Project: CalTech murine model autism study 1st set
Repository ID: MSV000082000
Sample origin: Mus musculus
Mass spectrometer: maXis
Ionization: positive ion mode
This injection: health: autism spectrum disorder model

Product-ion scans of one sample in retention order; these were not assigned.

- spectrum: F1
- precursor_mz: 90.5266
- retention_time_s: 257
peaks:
78.0002 52
79.0168 58
87.0036 1000
88.0065 85
88.0243 174

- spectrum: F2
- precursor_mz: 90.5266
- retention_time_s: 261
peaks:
78.0004 297
79.0188 112
87.0045 1000
88.0045 71
88.0212 59

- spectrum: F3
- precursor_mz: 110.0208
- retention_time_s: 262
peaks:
77.9990 273
86.0055 218
87.0051 1000
99.0134 188
100.0546 97

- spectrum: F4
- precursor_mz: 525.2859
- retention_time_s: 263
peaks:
134.0860 81
204.8539 72
235.9857 109
271.9368 61
285.0880 72
307.9671 61
311.8929 84
329.0108 56
341.0154 84
348.9421 106
349.9387 72
372.8884 67
395.4819 92
400.4684 81
415.2930 86
433.9380 72
436.9621 72
442.4868 81
445.5465 64
445.9442 134
449.0726 59
451.0040 59
469.0425 70
469.9648 81
476.1160 92
489.1865 61
522.3395 64
525.2892 1000

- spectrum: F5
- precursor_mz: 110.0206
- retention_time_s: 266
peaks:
77.9990 483
85.9546 361
87.0042 1000
88.0223 231
95.0094 75
95.0329 177
96.0109 326
97.0289 197
98.9744 109
99.0141 524
99.9503 401

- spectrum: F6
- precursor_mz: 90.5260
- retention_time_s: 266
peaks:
77.9999 127
87.0039 1000
88.0236 139

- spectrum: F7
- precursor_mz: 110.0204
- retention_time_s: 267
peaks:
77.9978 288
86.8934 192
87.0038 1000
87.0498 144
92.0475 160
96.0091 544
97.0018 176
99.0100 536

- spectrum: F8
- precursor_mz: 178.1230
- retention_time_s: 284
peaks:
98.9768 54
102.9541 69
104.0494 81
116.9848 75
119.0468 66
135.9224 63
146.9986 87
150.0541 69
154.9418 72
159.0089 102
161.9979 51
165.0220 81
178.1238 1000

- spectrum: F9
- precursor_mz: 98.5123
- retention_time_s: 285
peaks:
77.0037 456
78.0003 1000
78.0402 165
81.9603 316
87.0053 367
87.0705 354
89.9696 177

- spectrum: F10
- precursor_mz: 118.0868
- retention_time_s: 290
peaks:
98.9726 99
118.0863 1000

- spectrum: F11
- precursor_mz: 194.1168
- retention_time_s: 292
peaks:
93.0198 115
104.1313 92
118.0703 158
126.0593 154
128.0637 123
133.0850 85
135.0387 81
139.0031 96
139.8849 119
149.0133 88
158.9527 73
163.0706 81
169.9104 69
170.9450 100
170.9760 127
188.8568 131
190.9876 119
194.1191 1000

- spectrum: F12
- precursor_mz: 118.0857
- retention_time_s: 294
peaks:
117.0319 111
117.0547 107
117.0692 155
117.9519 70
118.0862 1000

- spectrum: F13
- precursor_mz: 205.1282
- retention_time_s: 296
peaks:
105.0288 83
114.0534 58
134.9785 72
141.0662 97
145.0468 67
146.0171 58
146.9767 75
159.1358 69
166.0179 78
170.0624 56
178.0203 122
181.9939 131
182.9560 50
187.0798 58
187.1147 317
193.0233 92
205.1301 1000

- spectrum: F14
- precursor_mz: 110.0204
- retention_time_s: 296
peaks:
87.0044 1000
88.0251 102
90.0050 115
96.0087 328
99.0139 201

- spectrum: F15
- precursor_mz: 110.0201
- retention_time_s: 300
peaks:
87.0041 1000
88.0060 83
90.9446 83
95.0107 107
96.0077 341
98.0135 83
99.0156 245
99.9490 141

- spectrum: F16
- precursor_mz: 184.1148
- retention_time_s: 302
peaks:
83.0876 62
84.9598 62
97.9672 96
100.9626 62
102.9690 73
107.0504 82
115.0574 96
116.0572 79
125.1005 79
127.9749 71
131.9726 68
137.0302 56
140.9696 73
141.9552 65
143.0866 99
143.9561 82
144.0268 121
148.0044 85
155.1414 65
156.1384 229
156.9964 71
159.9715 107
161.1001 249
162.0996 127
164.0469 79
179.0419 65
179.1067 144
184.1158 1000

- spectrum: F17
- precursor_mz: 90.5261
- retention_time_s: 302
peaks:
77.9992 289
79.0188 301
83.9973 122
87.0049 1000

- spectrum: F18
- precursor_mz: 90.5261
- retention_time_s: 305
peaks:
77.9993 181
78.9984 42
79.0157 71
82.9971 150
87.0042 1000
88.0036 74
88.0227 86

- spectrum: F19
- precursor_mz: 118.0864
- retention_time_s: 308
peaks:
75.0563 85
118.0875 1000

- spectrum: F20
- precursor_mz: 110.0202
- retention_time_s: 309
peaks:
78.0005 74
87.0033 1000
96.0107 413
98.0137 96
99.0132 413
99.9503 113

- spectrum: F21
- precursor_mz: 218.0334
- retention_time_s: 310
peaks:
100.9895 700
102.0938 550
131.0003 700
139.9995 350
153.1309 525
158.0138 1000
159.0062 825
177.0183 550
184.0160 475
186.0744 700
194.0374 450
194.9440 1000
194.9901 550
204.9816 350

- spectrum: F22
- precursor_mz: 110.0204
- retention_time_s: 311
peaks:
77.9977 543
87.0052 1000
90.9481 157
96.0108 921
99.0137 536
107.0234 409

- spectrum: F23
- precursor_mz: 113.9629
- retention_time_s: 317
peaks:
92.9514 63
97.0171 135
113.9630 1000

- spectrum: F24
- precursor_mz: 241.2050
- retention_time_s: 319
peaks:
81.0712 22
82.0709 18
84.0671 26
96.0880 14
98.9740 48
99.0080 26
112.9769 14
116.9849 23
123.1138 78
124.1166 29
125.9885 16
139.9983 20
158.0144 18
167.1051 17
176.0116 21
176.0952 25
179.0060 26
180.9761 26
195.0150 25
200.0302 19
200.9861 16
212.0039 21
218.0334 15
219.0757 15
220.0201 19
223.1314 16
233.0356 23
241.2044 1000

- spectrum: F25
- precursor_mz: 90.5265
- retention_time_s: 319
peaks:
77.9989 95
86.0171 141
87.0056 1000
88.0242 291

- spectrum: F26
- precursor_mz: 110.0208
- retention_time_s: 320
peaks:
77.9967 295
87.0047 967
95.0131 524
98.0159 459
99.0135 1000
100.0310 443
108.0027 459

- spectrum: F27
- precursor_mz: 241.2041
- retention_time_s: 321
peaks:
98.9818 156
99.9771 83
115.0691 73
116.9836 56
124.1113 66
140.0004 143
140.1471 96
149.9576 56
158.0144 76
176.0211 116
177.0097 485
180.0072 56
186.1095 96
194.7721 50
198.0020 80
200.0266 53
200.9352 50
200.9735 70
209.0240 96
216.9982 113
219.0831 66
219.9967 70
223.0857 73
226.1806 53
241.2050 1000

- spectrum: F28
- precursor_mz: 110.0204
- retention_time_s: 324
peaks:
78.0009 263
82.9955 368
86.0074 326
87.0019 663
98.0130 737
99.0149 1000
100.0415 358

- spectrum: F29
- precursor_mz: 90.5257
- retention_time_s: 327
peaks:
77.9960 191
79.0200 85
82.9977 114
87.0034 1000
88.0228 77

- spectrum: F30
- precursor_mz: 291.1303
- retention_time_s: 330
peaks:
76.0020 77
115.9623 109
121.0137 80
164.0208 66
176.9869 62
194.9406 58
219.9419 124
226.8687 88
230.9467 73
233.1192 88
237.0997 106
238.9716 88
247.9922 88
261.0789 73
262.0926 91
263.1048 131
266.9351 153
267.0326 88
268.9687 84
289.1412 179
291.1296 1000

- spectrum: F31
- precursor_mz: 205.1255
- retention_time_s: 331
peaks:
98.9714 100
107.0395 96
108.9438 75
127.0924 272
132.9545 117
147.0793 96
159.0061 121
162.9834 159
163.0117 71
163.1205 163
164.9902 92
165.0166 117
165.1206 109
166.9921 96
177.0214 222
178.0254 105
181.9786 84
181.9928 130
182.1053 172
187.1133 389
205.1254 1000

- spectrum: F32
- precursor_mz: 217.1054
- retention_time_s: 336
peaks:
79.0201 65
80.9469 86
98.9754 110
123.0842 76
141.0051 90
155.9739 97
157.0884 90
158.0168 141
159.0044 97
163.0673 103
172.9359 110
175.0181 97
176.9326 52
177.0063 55
183.0228 138
194.9842 97
195.0103 97
204.0187 83
206.0286 97
217.1036 1000

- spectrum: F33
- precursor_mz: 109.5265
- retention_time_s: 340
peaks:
87.0045 1000
97.0021 207
97.0298 310
99.0109 302
100.9424 276

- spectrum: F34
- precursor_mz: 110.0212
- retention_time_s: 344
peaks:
77.9991 775
79.0010 483
86.0079 315
87.0050 1000
90.9403 315
96.0107 820
99.9462 629

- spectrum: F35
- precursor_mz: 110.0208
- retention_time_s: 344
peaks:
77.9972 360
86.0077 595
87.0047 1000
96.0100 802
96.9986 261
98.0172 387
99.0151 288
100.1020 153
104.9981 297
105.0150 252
107.0311 288

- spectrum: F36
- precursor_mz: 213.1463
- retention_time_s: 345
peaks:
74.9287 47
131.9288 84
139.0399 47
152.9360 45
152.9853 35
167.9693 45
169.1147 21
171.9614 47
173.9589 37
189.9857 68
191.9767 148
206.9824 66
209.0519 49
209.9796 35
213.1458 1000

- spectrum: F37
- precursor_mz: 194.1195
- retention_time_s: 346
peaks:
89.0595 762
115.9999 857
120.0813 690
131.0053 1000
131.0849 452
135.0417 833
138.9958 452
143.0885 524
152.1077 666
153.0127 452
153.9520 619
153.9931 524
162.0013 476
168.0643 786
171.9862 809
174.9574 452
175.0126 643
175.9327 286
177.0032 452
177.1067 548
179.9929 405
182.1080 833

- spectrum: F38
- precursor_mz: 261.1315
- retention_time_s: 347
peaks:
98.9736 78
145.9892 133
146.9968 156
150.9746 138
177.0039 101
178.9953 78
184.9476 119
185.0250 101
195.0159 229
195.9664 83
202.0008 55
218.0354 128
218.9728 142
219.0179 115
243.0475 96
249.1168 55
259.0566 92
259.1008 119
261.1302 1000

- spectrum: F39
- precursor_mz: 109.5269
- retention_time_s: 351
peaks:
77.9924 438
87.0065 1000
99.9486 575
104.0159 438

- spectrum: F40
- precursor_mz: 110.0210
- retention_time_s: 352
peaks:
82.9958 367
87.0043 1000
96.0106 190
97.0045 171
98.0096 139
99.0112 209
99.9453 215
107.0144 165

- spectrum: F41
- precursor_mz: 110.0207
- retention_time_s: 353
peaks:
78.0005 491
86.0084 224
87.0023 1000
96.0113 673
98.0091 224
99.0138 364

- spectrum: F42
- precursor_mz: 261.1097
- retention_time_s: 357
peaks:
98.9752 166
101.0367 95
133.9770 75
136.9279 81
141.0061 88
142.9399 64
165.0079 98
166.0719 108
169.0193 68
173.0164 95
175.9288 119
185.0193 85
185.9308 159
189.2093 85
193.1220 115
204.0143 71
213.0371 92
218.0327 75
221.0182 88
227.0244 105
232.9774 112
261.1088 1000

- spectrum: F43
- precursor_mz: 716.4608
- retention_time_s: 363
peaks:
84.0811 63
116.0673 80
116.1052 180
127.0739 89
158.0590 74
158.1185 909
159.1044 87
181.8025 68
211.1055 61
233.1534 108
284.1309 80
286.1974 68
307.2104 66
362.9132 68
402.2431 63
469.0250 70
489.4105 68
493.7285 68
517.0411 63
520.6638 68
522.3434 243
539.0179 70
540.3529 102
558.3608 1000
559.3682 309
592.9559 70
672.8381 63
716.4555 421

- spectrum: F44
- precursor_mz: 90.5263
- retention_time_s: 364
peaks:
78.0004 241
79.0195 112
82.0730 71
87.0038 1000
88.0031 145
88.0237 369

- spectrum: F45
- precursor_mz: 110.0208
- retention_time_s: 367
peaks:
77.9980 330
83.0593 210
87.0051 950
88.0053 890
93.0332 240
96.0104 560
98.0124 410
99.0129 1000
99.9467 280
110.0201 330

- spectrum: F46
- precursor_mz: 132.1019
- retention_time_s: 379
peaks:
86.0977 659
90.9006 69
102.0304 152
109.0230 109
113.9626 94
116.9965 87
119.0129 98
119.0326 101
132.1045 1000

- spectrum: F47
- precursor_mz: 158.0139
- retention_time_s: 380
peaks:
81.9592 395
98.9764 1000
102.0897 266
113.9645 202
129.0742 274
134.9985 210
140.1481 202
140.9644 177
142.0754 210

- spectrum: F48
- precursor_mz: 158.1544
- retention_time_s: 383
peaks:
74.9278 86
98.9772 566
115.9585 113
117.9542 70
132.9581 47
133.9684 74
134.9584 90
139.1080 86
146.0863 133
158.1557 1000

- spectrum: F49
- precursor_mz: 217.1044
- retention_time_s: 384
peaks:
83.0255 124
98.9751 77
132.9568 89
135.0026 116
151.9453 54
172.1122 100
176.9741 81
177.0083 178
179.0220 108
192.8862 127
192.9769 154
193.0040 124
195.0106 85
195.0629 151
197.0337 178
203.0240 54
217.1060 1000

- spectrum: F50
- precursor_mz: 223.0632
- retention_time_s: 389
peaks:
91.0505 62
116.9881 79
140.0023 59
140.9553 117
158.1210 145
163.0753 86
163.1284 72
177.1182 83
182.9544 62
183.9270 100
186.0000 76
186.0904 69
188.8601 138
191.0010 107
191.9996 55
198.9925 103
200.0249 107
206.1462 103
207.0316 559
209.0083 169
212.9465 93
213.0741 97
223.0619 1000

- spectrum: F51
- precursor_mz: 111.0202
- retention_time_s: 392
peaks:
77.9999 336
79.0034 345
82.9951 273
87.0067 1000
89.0031 255
96.0108 555
97.0122 336
98.0097 282
99.0114 891
100.0124 255
107.0229 300
